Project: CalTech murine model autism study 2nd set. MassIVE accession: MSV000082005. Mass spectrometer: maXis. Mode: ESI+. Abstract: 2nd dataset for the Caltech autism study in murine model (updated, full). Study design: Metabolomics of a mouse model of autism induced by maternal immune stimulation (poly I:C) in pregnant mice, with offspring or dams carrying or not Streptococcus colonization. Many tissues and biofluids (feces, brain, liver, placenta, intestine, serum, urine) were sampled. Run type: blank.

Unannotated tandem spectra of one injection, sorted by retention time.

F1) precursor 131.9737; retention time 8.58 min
85.0621 (I=20)
86.0934 (I=30)
87.1000 (I=47)
90.9482 (I=17)
97.0081 (I=25)
98.0068 (I=27)
109.0157 (I=23)
110.0197 (I=29)
111.0164 (I=88)
111.8919 (I=11)
113.9441 (I=25)
113.9629 (I=23)
115.9591 (I=18)
120.0242 (I=100)
121.9680 (I=25)
122.0063 (I=16)
131.9725 (I=38)

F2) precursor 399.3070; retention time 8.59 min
95.0791 (I=11)
134.9973 (I=6)
157.0975 (I=6)
204.8865 (I=9)
224.0551 (I=9)
226.9275 (I=7)
232.0575 (I=8)
238.9892 (I=7)
244.9154 (I=7)
253.9761 (I=7)
260.8690 (I=9)
266.8940 (I=12)
281.9248 (I=6)
294.8685 (I=8)
303.2200 (I=9)
319.2079 (I=5)
330.9655 (I=8)
334.8305 (I=6)
343.1035 (I=7)
343.1762 (I=7)
347.8739 (I=8)
352.8108 (I=7)
361.9377 (I=8)
371.0735 (I=12)
376.9786 (I=9)
386.7897 (I=6)
396.9905 (I=9)
399.3060 (I=100)

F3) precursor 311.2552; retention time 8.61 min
84.9625 (I=7)
141.0474 (I=5)
163.1433 (I=7)
176.0531 (I=8)
176.9138 (I=17)
219.8864 (I=7)
247.8795 (I=6)
253.8854 (I=7)
259.8614 (I=8)
264.9212 (I=7)
267.7484 (I=5)
267.9782 (I=6)
269.8656 (I=8)
275.2058 (I=7)
284.9229 (I=8)
287.9013 (I=8)
289.9272 (I=8)
296.0873 (I=8)
308.9090 (I=6)
309.1763 (I=8)
311.2549 (I=100)

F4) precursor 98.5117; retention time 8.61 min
87.0016 (I=23)
88.0254 (I=30)
96.0094 (I=100)
97.0106 (I=16)

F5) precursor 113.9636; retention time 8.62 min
89.9497 (I=20)
90.9461 (I=9)
93.9552 (I=29)
102.0280 (I=25)
108.0128 (I=89)
108.9581 (I=39)
111.0170 (I=28)
113.9642 (I=100)

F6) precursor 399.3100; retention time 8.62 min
132.9615 (I=7)
157.0124 (I=8)
189.1358 (I=12)
224.9636 (I=11)
256.9272 (I=7)
259.0134 (I=12)
260.9255 (I=16)
266.7854 (I=9)
267.0437 (I=7)
311.9431 (I=8)
312.8496 (I=14)
314.1551 (I=7)
331.0511 (I=8)
331.2170 (I=10)
332.0092 (I=8)
341.1727 (I=11)
346.8947 (I=8)
357.7795 (I=8)
364.6502 (I=12)
366.0142 (I=11)
368.9810 (I=7)
370.9727 (I=11)
372.8351 (I=7)
380.0771 (I=8)
380.3819 (I=9)
394.9519 (I=10)
397.3445 (I=7)
399.3103 (I=100)

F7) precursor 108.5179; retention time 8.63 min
86.0030 (I=36)
87.0052 (I=100)
92.9459 (I=24)
95.0101 (I=55)
96.0094 (I=92)
98.0113 (I=30)
105.0156 (I=40)

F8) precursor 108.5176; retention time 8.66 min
87.0032 (I=74)
90.8947 (I=13)
95.9356 (I=7)
95.9499 (I=10)
95.9834 (I=13)
96.0092 (I=100)
97.0113 (I=14)
98.0062 (I=14)

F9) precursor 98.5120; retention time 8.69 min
87.0031 (I=100)
89.9395 (I=11)
96.0084 (I=85)
96.0728 (I=6)
97.0095 (I=37)

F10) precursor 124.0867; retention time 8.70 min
83.0612 (I=12)
84.9594 (I=9)
90.9491 (I=15)
95.0825 (I=6)
100.0297 (I=12)
115.9653 (I=10)
116.9691 (I=11)
124.0851 (I=100)

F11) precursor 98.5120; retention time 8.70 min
79.9380 (I=26)
81.0458 (I=29)
87.0025 (I=66)
88.0042 (I=22)
96.0097 (I=100)

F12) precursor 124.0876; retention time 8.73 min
122.9482 (I=5)
123.0556 (I=100)
123.0907 (I=5)
124.0614 (I=7)
124.0851 (I=21)

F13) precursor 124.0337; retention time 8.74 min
96.0445 (I=57)
97.0711 (I=62)
117.9477 (I=100)
118.9603 (I=90)
124.0338 (I=52)

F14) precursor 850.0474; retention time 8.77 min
167.0395 (I=3)
175.9796 (I=3)
182.9732 (I=4)
245.0091 (I=4)
245.9732 (I=4)
295.0166 (I=4)
314.0127 (I=4)
339.9402 (I=4)
367.1424 (I=4)
384.7050 (I=3)
385.2611 (I=5)
450.9934 (I=5)
464.9121 (I=5)
515.2815 (I=5)
543.9580 (I=5)
563.9659 (I=4)
582.3130 (I=5)
633.1736 (I=4)
675.9746 (I=13)
693.9945 (I=4)
695.9693 (I=5)
697.6666 (I=4)
705.9894 (I=3)
780.9969 (I=4)
789.4263 (I=3)
807.9988 (I=100)
809.0156 (I=10)
850.0518 (I=27)

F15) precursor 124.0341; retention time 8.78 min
96.0439 (I=100)
97.0268 (I=47)
113.9618 (I=34)
124.0374 (I=90)

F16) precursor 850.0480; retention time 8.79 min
186.0841 (I=4)
215.0533 (I=4)
264.9349 (I=3)
274.9984 (I=3)
354.0792 (I=3)
355.1050 (I=3)
358.7552 (I=4)
359.9464 (I=3)
366.1554 (I=4)
407.0002 (I=4)
478.0003 (I=4)
509.7782 (I=3)
542.7932 (I=4)
543.9545 (I=4)
564.9752 (I=3)
647.8953 (I=4)
675.9820 (I=7)
720.7691 (I=3)
757.6823 (I=3)
758.9886 (I=3)
802.4207 (I=3)
808.0047 (I=100)
808.9515 (I=4)
809.0062 (I=13)
809.9996 (I=3)
812.8077 (I=4)
850.0535 (I=25)

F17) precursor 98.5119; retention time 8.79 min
80.9387 (I=13)
87.0063 (I=100)
96.0109 (I=97)
97.0098 (I=50)

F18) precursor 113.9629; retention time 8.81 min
90.9479 (I=28)
97.9922 (I=13)
108.9608 (I=10)
111.0172 (I=11)
113.9657 (I=100)

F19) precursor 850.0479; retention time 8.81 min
194.2173 (I=6)
204.0925 (I=4)
229.9547 (I=4)
234.9644 (I=6)
245.9418 (I=5)
251.2520 (I=4)
255.8710 (I=4)
319.9333 (I=5)
354.0153 (I=4)
366.1302 (I=4)
410.9893 (I=4)
491.4372 (I=5)
512.1046 (I=4)
543.9648 (I=6)
561.4202 (I=4)
591.5766 (I=4)
609.9717 (I=4)
639.9037 (I=4)
642.6237 (I=4)
642.6823 (I=4)
662.8315 (I=5)
675.9918 (I=10)
765.3193 (I=4)
807.9979 (I=100)
809.0066 (I=14)
810.0052 (I=5)
823.3192 (I=5)
850.0491 (I=62)

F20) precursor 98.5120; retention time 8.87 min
77.9989 (I=23)
80.0489 (I=8)
86.0077 (I=22)
87.0025 (I=44)
96.0093 (I=100)
97.0099 (I=29)

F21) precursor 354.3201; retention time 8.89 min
77.0043 (I=15)
85.0677 (I=7)
85.1008 (I=6)
93.0351 (I=10)
121.0723 (I=11)
131.0874 (I=14)
131.9714 (I=6)
135.0836 (I=8)
147.0808 (I=8)
148.0934 (I=10)
178.9716 (I=6)
204.9819 (I=8)
237.1261 (I=8)
248.8243 (I=8)
253.2564 (I=6)
285.0769 (I=8)
303.0880 (I=6)
313.2950 (I=28)
317.1234 (I=7)
326.8803 (I=6)
330.3661 (I=6)
331.3050 (I=95)
332.2965 (I=10)
333.3004 (I=7)
335.1864 (I=6)
349.2981 (I=8)
349.3201 (I=9)
354.3178 (I=100)

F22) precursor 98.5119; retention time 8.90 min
87.0036 (I=100)
88.0026 (I=26)
95.0130 (I=28)
96.0093 (I=59)

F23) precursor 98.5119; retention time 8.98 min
74.9984 (I=25)
87.0040 (I=49)
88.0031 (I=21)
90.9326 (I=21)
96.0083 (I=100)
97.0083 (I=22)

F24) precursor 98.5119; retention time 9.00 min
78.0011 (I=17)
79.0171 (I=8)
86.0053 (I=12)
87.0040 (I=31)
88.0035 (I=9)
96.0098 (I=100)
96.1112 (I=10)
97.0107 (I=24)

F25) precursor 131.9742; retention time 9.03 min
86.0919 (I=27)
106.0141 (I=36)
107.0157 (I=32)
109.0188 (I=22)
111.0231 (I=30)
112.0165 (I=34)
113.9671 (I=43)
114.9686 (I=23)
116.9689 (I=28)
120.0265 (I=56)
122.0192 (I=42)
131.9749 (I=100)

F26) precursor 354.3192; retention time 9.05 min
77.0024 (I=15)
80.9454 (I=9)
90.9788 (I=10)
93.0333 (I=7)
96.0198 (I=6)
103.0810 (I=8)
115.0554 (I=18)
117.0717 (I=16)
118.0734 (I=8)
131.0900 (I=20)
146.1066 (I=9)
176.9204 (I=7)
244.9452 (I=8)
259.2037 (I=9)
285.9356 (I=9)
288.9284 (I=9)
290.8617 (I=7)
312.8495 (I=9)
312.8987 (I=13)
331.2188 (I=12)
331.2722 (I=14)
331.3041 (I=53)
332.2433 (I=15)
332.3119 (I=25)
335.2871 (I=7)
342.9317 (I=9)
349.3153 (I=14)
354.3219 (I=100)

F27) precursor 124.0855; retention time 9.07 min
101.0269 (I=14)
124.0865 (I=100)

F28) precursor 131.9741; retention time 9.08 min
86.0941 (I=88)
88.0031 (I=35)
90.9438 (I=36)
97.0098 (I=39)
98.0056 (I=71)
100.0132 (I=34)
106.0137 (I=85)
109.0194 (I=31)
111.0217 (I=100)
112.0178 (I=67)
113.9641 (I=29)
115.9687 (I=40)
117.0442 (I=33)
118.0213 (I=35)
121.0242 (I=40)
122.0074 (I=46)
131.9755 (I=94)

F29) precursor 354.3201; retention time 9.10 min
75.0255 (I=31)
79.0209 (I=14)
80.9492 (I=9)
83.0223 (I=12)
83.0878 (I=14)
93.0354 (I=12)
95.0149 (I=31)
105.0502 (I=14)
107.0502 (I=13)
117.0720 (I=20)
132.9601 (I=13)
145.0781 (I=16)
149.1017 (I=20)
183.2016 (I=9)
190.9536 (I=9)
198.9492 (I=20)
200.2432 (I=14)
219.0240 (I=12)
293.1225 (I=15)
299.1843 (I=12)
313.2895 (I=17)
321.2715 (I=11)
331.3036 (I=100)
332.2317 (I=9)
332.3111 (I=26)
333.2643 (I=15)
348.8465 (I=9)
354.3183 (I=99)

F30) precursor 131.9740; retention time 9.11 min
86.0947 (I=44)
90.9078 (I=10)
90.9409 (I=12)
97.0091 (I=56)
99.0132 (I=13)
107.0127 (I=15)
111.0202 (I=100)
112.0184 (I=48)
113.9622 (I=49)
118.0283 (I=21)
120.0096 (I=17)
120.0267 (I=61)
120.9661 (I=19)
131.9773 (I=26)
